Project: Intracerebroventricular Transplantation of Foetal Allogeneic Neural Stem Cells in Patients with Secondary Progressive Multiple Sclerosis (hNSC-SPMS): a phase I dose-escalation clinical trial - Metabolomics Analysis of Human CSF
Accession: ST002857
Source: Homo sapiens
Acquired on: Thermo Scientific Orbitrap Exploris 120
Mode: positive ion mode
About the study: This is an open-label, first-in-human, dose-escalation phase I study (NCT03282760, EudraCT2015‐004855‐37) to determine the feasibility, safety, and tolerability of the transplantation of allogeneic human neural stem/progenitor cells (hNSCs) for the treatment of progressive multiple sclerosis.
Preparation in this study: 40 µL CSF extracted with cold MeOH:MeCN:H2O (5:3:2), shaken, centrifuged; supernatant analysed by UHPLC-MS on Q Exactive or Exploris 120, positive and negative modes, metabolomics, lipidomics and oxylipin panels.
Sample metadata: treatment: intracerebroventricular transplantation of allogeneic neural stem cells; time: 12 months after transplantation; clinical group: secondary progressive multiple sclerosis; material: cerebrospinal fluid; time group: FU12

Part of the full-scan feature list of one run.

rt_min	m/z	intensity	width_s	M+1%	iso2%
2.06	209.1536	5.3e5	1	-	-
2.06	213.6005	5.1e5	2	19	-
2.06	763.5952	2.0e5	13	-	-
2.06	147.9774	1.4e5	13	-	-
2.06	705.5824	1.4e5	9	-	-
2.06	234.1138	1.3e5	1	-	-
2.06	743.5786	1.2e5	12	-	-
2.06	214.1801	1.1e5	2	-	-
2.06	747.6098	9.8e4	9	-	-
2.06	426.1939	9.6e4	1	-	-
2.06	690.1604	8.1e4	6	-	-
2.06	279.2319	7.4e4	11	-	-
2.06	411.2522	5.2e4	2	-	-
2.06	779.6038	4.9e4	3	-	-
2.06	187.1263	4.9e4	5	-	-
2.06	225.1485	4.8e4	3	-	-
2.07	343.2857	7.1e5	9	35	-
2.07	166.0862	3.0e5	1	-	-
2.07	770.0623	2.6e5	7	-	-
2.07	365.2989	9.0e4	4	-	-
2.07	718.5752	8.9e4	9	-	-
2.07	819.5737	8.2e4	9	-	-
2.07	693.1174	6.8e4	5	-	-
2.07	833.5373	5.4e4	6	-	-
2.07	284.2948	5.0e4	2	-	-
2.07	313.2374	8.2e5	2	16	-
2.07	147.9837	7.1e5	16	-	-
2.07	387.2742	3.6e5	1	26	-
2.07	357.3014	2.8e5	8	-	-
2.07	356.2936	1.7e5	10	-	-
2.07	397.3327	1.3e5	10	-	-
2.07	228.2686	1.2e5	2	-	-
2.07	277.2162	9.2e4	2	-	-
2.07	209.1173	7.5e4	1	-	-
2.07	328.3211	7.0e4	2	-	-
2.07	631.1936	5.3e4	2	-	-
2.07	768.5910	7.1e5	13	-	-
2.07	794.6064	7.0e5	13	-	-
2.07	302.3054	5.8e5	1	-	-
2.07	277.1282	3.4e5	1	-	-
2.07	812.6722	2.6e5	12	-	-
2.07	339.0543	2.6e5	2	-	-
2.07	789.6194	2.4e5	13	-	-
2.07	796.6225	2.4e5	13	-	-
2.07	797.5893	2.3e5	11	-	-
2.07	451.2304	2.0e5	1	-	-
2.07	746.6069	1.9e5	13	-	-
2.07	717.5913	1.8e5	12	-	-
2.07	735.5736	1.5e5	12	-	-
2.07	318.3004	1.3e5	1	-	-
2.07	281.0511	8.8e4	2	-	-
2.07	783.6377	8.4e4	10	-	-
2.07	822.6376	7.6e4	9	-	-
2.07	235.1304	7.4e4	3	-	-
2.07	565.2814	6.9e4	1	-	-
2.07	821.6246	6.6e4	6	-	-
2.07	211.1693	5.4e4	4	-	-
2.07	350.7954	5.2e4	2	-	-
2.08	103.9555	7.8e5	7	-	-
2.08	812.6175	7.7e5	14	53	-
2.08	206.5126	6.9e5	1	19	-
2.08	258.2792	4.1e5	1	-	-
2.08	299.0618	3.0e5	2	-	-
2.08	770.6070	2.3e5	12	-	-
2.08	773.5889	1.7e5	13	59	-
2.08	778.2310	1.5e5	10	-	-
2.08	247.1665	1.4e5	9	-	-
2.08	218.0206	1.3e5	1	-	-
2.08	329.3164	1.2e5	1	-	-
2.08	322.0778	9.6e4	2	-	-
2.08	336.3261	5.5e4	8	-	-
2.08	393.8318	5.4e4	3	-	-
2.08	130.0499	4.7e4	3	-	-
2.08	720.5912	4.7e4	3	-	-
2.08	113.0711	3.1e5	2	-	-
2.08	809.6534	1.3e5	8	-	-
2.08	199.1692	8.6e4	3	-	-
2.08	256.2999	8.2e4	1	-	-
2.08	88.0758	7.7e4	16	-	-
2.08	75.0998	7.6e4	3	-	-
2.09	145.9792	2.8e5	16	-	-
2.09	796.0767	2.3e5	7	-	-
2.09	161.0812	1.9e5	2	-	-
2.09	807.0691	1.6e5	3	-	-
2.09	384.3250	1.6e5	9	-	-
2.09	371.3162	9.1e4	11	-	-
2.09	94.0452	6.2e4	2	-	-
2.09	200.9724	5.9e4	6	-	-
2.09	806.0609	6.5e4	4	-	-
2.09	444.7639	5.6e4	2	-	-
2.10	821.5891	1.0e5	3	43	-
2.10	214.2529	8.9e4	1	-	-
2.10	211.1328	8.9e4	11	-	-
2.10	300.2899	8.0e4	1	-	-
2.10	327.2145	7.2e4	5	-	-
2.10	366.3068	6.8e4	2	-	-
2.10	225.1849	5.7e4	4	-	-
2.10	155.1430	5.5e4	3	-	-
2.10	815.5527	5.1e4	2	-	-
2.10	136.0216	2.9e5	1	-	-
2.10	261.1098	2.5e5	1	-	-
2.10	299.1829	1.9e5	8	-	-
2.10	797.6251	1.5e5	9	-	-
2.10	522.3560	6.5e4	3	-	-
2.10	799.0715	5.7e4	1	-	-
2.11	328.3210	3.1e5	1	25	-
2.11	781.0535	2.6e5	7	-	-
2.11	99.5124	2.2e5	4	-	-
2.11	821.0847	5.7e4	2	-	-
2.11	338.3418	5.3e4	3	-	-
2.11	794.5681	3.8e5	12	-	-
2.11	113.0711	3.6e5	1	-	-
2.11	782.0614	3.5e5	7	-	-
2.11	784.0778	2.9e5	7	-	-
2.11	250.1778	2.2e5	1	-	-
2.11	793.5599	2.1e5	8	102	-
2.11	80.0495	1.7e5	9	-	-
2.11	792.5533	9.7e4	2	-	-
2.11	798.0931	9.5e4	8	-	-
2.11	152.0706	5.5e4	2	-	-
2.11	228.1958	5.6e5	1	12	-
2.11	771.6100	1.2e5	12	-	-
2.11	814.6240	1.2e5	13	-	-
2.11	167.1066	1.0e5	1	-	-
2.11	112.5198	5.5e4	2	-	-
2.11	813.5573	5.4e4	2	-	-
2.11	178.9907	5.3e4	2	-	-
2.12	213.1461	8.1e5	1	10	-
2.12	834.6014	7.9e5	11	60	19
2.12	226.9514	6.7e5	1	-	-
2.12	850.5549	5.6e5	1	50	-
2.12	830.5680	5.1e5	1	49	-
2.12	725.5575	4.8e5	1	42	-
2.12	790.5731	4.2e5	1	41	-
2.12	769.5942	4.0e5	11	-	-
2.12	158.9641	4.0e5	1	-	-
2.12	180.9898	3.7e5	1	-	-
2.12	876.5708	3.6e5	1	58	-
2.12	135.0030	3.1e5	1	-	-
2.12	874.5551	3.0e5	1	51	-
2.12	856.5833	3.0e5	1	46	-
2.12	788.5583	2.9e5	1	55	-
2.12	138.9954	2.0e5	1	-	-
2.12	756.5526	1.9e5	2	34	-
2.12	814.5723	1.8e5	2	-	-
2.12	753.5887	1.8e5	1	-	-
2.12	464.1304	1.7e5	1	-	-
2.12	833.6516	1.6e5	1	74	-
2.12	249.0585	1.6e5	1	-	-
2.12	186.9810	1.5e5	2	-	-
2.12	304.8943	1.4e5	2	-	-
2.12	818.5683	1.3e5	2	-	-
2.12	139.9633	1.3e5	2	-	-
2.12	266.0870	1.1e5	1	-	-
2.12	835.6677	1.0e5	1	69	-
2.12	872.5388	9.8e4	1	-	-
2.12	739.5730	6.1e4	2	-	-
2.12	684.1646	6.0e4	2	-	-
2.12	823.6408	5.5e4	2	-	-
2.13	766.5748	8.0e5	13	48	-
2.13	788.6078	8.0e5	14	-	-
2.13	207.0320	7.7e5	1	-	-
2.13	263.0562	5.3e5	1	-	-
2.13	225.0429	4.8e5	1	-	-
2.13	792.5907	4.4e5	13	53	-
2.13	772.5858	4.2e5	12	-	-
2.13	816.5885	2.9e5	1	75	-
2.13	140.0683	2.9e5	1	-	-
2.13	227.0573	2.1e5	1	-	-
2.13	818.6064	2.1e5	8	54	-
2.13	768.5531	1.8e5	1	-	-
2.13	183.9856	1.6e5	2	-	-
2.13	265.0898	1.6e5	1	-	-
2.13	250.0382	1.5e5	1	-	-
2.13	754.5365	1.3e5	2	-	-
2.13	764.5572	1.3e5	1	-	-
2.13	807.6362	1.3e5	2	-	-
2.13	518.3219	1.2e5	1	-	-
2.13	779.6038	1.2e5	1	-	-
2.13	751.5727	1.1e5	2	-	-
2.13	718.5946	8.9e4	10	-	-
2.13	614.1820	8.8e4	3	-	-
2.13	733.6140	6.8e4	2	-	-
2.13	742.1970	6.5e4	8	58	-
2.13	796.5257	6.2e4	4	-	-
2.13	775.6047	6.2e4	6	-	-
2.13	298.1107	1.5e5	2	-	-
2.13	151.1230	1.4e5	1	-	-
2.13	801.0523	6.8e4	1	-	-
2.13	87.0918	5.9e4	3	-	-
2.14	151.1117	2.8e5	2	-	-
2.14	109.0650	2.0e5	1	-	-
2.14	820.5841	1.1e5	13	-	-
2.14	357.0494	6.6e4	3	-	-
2.14	669.1562	5.8e4	7	-	-
2.14	707.1695	5.1e4	5	-	-
2.14	99.0108	4.8e4	6	-	-
2.14	279.0933	7.4e5	1	-	-
2.14	313.2373	5.6e5	1	-	-
2.14	109.0225	4.1e5	8	-	-
